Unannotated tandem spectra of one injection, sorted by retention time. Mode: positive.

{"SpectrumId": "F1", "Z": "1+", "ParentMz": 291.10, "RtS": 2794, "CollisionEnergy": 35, "peak_list": [[131.03, 22], [189.15, 36], [230.02, 22], [246.05, 200], [248.11, 49], [274.03, 999]]}

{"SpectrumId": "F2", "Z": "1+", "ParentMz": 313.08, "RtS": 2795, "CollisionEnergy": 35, "peak_list": [[269.08, 999]]}

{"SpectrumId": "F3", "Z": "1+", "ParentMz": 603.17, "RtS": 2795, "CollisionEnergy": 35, "peak_list": [[269.14, 139], [313.15, 999], [441.46, 30], [515.32, 39], [559.19, 36], [585.10, 40]]}

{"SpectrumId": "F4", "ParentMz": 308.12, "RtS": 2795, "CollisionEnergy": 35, "peak_list": [[179.02, 125], [233.05, 46], [238.56, 45], [261.41, 60], [262.11, 311], [266.97, 44], [272.18, 58], [277.14, 70], [290.06, 999], [291.12, 699]]}

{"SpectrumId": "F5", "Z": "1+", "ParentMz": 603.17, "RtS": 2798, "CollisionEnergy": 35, "peak_list": [[269.15, 145], [313.16, 999], [515.32, 24], [559.27, 38], [585.17, 34]]}

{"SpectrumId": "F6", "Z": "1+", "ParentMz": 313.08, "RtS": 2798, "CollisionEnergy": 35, "peak_list": [[269.08, 999]]}

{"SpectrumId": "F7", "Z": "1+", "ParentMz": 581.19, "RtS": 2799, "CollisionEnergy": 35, "peak_list": [[273.19, 202], [291.13, 999], [387.60, 169], [431.24, 457], [432.33, 287], [518.27, 165], [535.46, 299], [536.37, 300], [562.30, 714], [563.37, 455]]}

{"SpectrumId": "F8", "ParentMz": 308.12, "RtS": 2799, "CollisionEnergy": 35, "peak_list": [[163.09, 69], [175.11, 36], [179.07, 47], [225.21, 35], [262.07, 233], [267.31, 44], [272.06, 91], [290.00, 999], [291.09, 567], [293.07, 49]]}

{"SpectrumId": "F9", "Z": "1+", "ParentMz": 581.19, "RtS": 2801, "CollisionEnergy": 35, "peak_list": [[273.15, 192], [291.06, 636], [387.25, 612], [428.05, 214], [431.26, 999], [494.29, 185], [536.38, 691], [544.23, 176], [562.00, 463], [563.24, 704]]}

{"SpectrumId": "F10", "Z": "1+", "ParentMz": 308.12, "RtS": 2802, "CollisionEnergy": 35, "peak_list": [[178.96, 40], [204.05, 22], [228.38, 27], [246.10, 35], [261.02, 38], [262.04, 179], [264.14, 42], [272.18, 51], [290.07, 999], [291.12, 832]]}

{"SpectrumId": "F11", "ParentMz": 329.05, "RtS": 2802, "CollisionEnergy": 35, "peak_list": [[138.95, 170], [190.98, 74], [207.05, 76], [238.96, 72], [250.86, 129], [252.97, 163], [283.14, 119], [285.10, 999], [310.27, 159], [311.19, 270]]}

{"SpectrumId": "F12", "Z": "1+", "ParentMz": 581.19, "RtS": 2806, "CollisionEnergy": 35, "peak_list": [[291.11, 929], [387.28, 241], [430.27, 336], [431.28, 999], [432.25, 231], [518.06, 248], [535.56, 199], [536.46, 265], [562.15, 732], [563.12, 209]]}

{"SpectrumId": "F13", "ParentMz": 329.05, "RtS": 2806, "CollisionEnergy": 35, "peak_list": [[138.98, 109], [206.97, 53], [239.10, 50], [243.08, 69], [250.91, 105], [252.97, 141], [283.18, 58], [285.10, 999], [310.30, 140], [311.18, 212]]}

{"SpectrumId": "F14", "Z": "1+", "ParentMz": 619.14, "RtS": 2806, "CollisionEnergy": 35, "peak_list": [[329.05, 35], [392.37, 24], [456.46, 26], [489.25, 151], [531.27, 999], [533.13, 56], [557.22, 21], [575.24, 296], [601.29, 29]]}

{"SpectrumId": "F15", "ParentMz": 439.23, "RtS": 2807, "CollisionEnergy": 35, "peak_list": [[201.06, 85], [270.04, 47], [277.22, 205], [339.23, 999], [340.22, 60], [349.31, 40], [365.70, 33], [395.20, 31], [409.26, 35], [421.10, 166]]}

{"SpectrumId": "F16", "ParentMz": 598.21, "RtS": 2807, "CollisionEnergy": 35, "peak_list": [[308.29, 446], [393.64, 478], [403.18, 542], [511.66, 582], [535.31, 616], [536.63, 559], [554.09, 532], [576.99, 999], [580.18, 762], [581.10, 786]]}

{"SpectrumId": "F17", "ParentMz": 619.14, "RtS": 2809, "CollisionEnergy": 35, "peak_list": [[329.10, 65], [474.48, 42], [489.21, 112], [531.25, 999], [532.98, 77], [575.13, 355], [583.38, 21], [600.46, 74], [601.27, 32]]}

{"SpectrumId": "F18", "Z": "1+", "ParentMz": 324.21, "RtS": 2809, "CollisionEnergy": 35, "peak_list": [[212.12, 44], [268.17, 999]]}

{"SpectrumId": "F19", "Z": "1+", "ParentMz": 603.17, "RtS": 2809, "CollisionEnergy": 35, "peak_list": [[269.06, 175], [270.16, 53], [313.07, 999], [314.13, 948], [421.36, 59], [451.01, 51], [474.45, 68], [516.18, 111], [559.14, 102], [586.27, 383]]}

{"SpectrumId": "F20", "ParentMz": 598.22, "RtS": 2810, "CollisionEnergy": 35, "peak_list": [[191.08, 162], [391.15, 191], [418.07, 196], [453.35, 154], [499.19, 426], [518.70, 165], [551.46, 327], [558.57, 209], [574.87, 209], [580.42, 999]]}

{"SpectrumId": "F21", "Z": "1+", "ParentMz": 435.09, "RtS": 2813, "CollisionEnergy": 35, "peak_list": [[303.08, 999], [416.26, 47], [417.22, 30]]}

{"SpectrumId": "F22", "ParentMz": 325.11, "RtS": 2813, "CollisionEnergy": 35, "peak_list": [[212.15, 27], [268.14, 999], [269.22, 207], [270.94, 22], [288.85, 77], [307.16, 32]]}

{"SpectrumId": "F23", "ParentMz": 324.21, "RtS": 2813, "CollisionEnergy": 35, "peak_list": [[212.10, 35], [268.14, 999]]}

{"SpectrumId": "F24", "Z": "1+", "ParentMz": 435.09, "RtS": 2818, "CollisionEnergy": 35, "peak_list": [[303.06, 999]]}

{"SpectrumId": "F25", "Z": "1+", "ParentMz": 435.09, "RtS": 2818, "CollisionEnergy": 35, "peak_list": [[303.07, 618], [304.18, 999], [417.20, 41], [418.19, 32]]}

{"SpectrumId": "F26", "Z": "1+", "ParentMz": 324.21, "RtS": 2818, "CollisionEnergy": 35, "peak_list": [[212.11, 28], [268.12, 999]]}

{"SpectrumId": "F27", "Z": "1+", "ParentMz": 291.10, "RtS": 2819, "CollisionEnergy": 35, "peak_list": [[189.06, 33], [202.11, 22], [245.05, 23], [246.07, 196], [248.11, 50], [274.06, 999]]}

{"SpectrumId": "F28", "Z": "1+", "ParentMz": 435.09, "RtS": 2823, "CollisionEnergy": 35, "peak_list": [[303.10, 999]]}

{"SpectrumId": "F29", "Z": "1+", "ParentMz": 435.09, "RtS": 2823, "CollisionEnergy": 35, "peak_list": [[303.05, 674], [304.09, 999], [417.25, 43], [418.29, 21]]}

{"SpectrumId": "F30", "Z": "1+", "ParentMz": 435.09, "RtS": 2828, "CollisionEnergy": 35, "peak_list": [[303.15, 617], [304.11, 999], [391.32, 20], [417.18, 42], [418.14, 22]]}

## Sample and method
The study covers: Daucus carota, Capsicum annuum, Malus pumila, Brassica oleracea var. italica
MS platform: LTQ-FT (Thermo Fisher Scientific)
Sample: organism: Malus pumila; tissue: fruit; isolate: KDRI2022_SE62_KP001
Project: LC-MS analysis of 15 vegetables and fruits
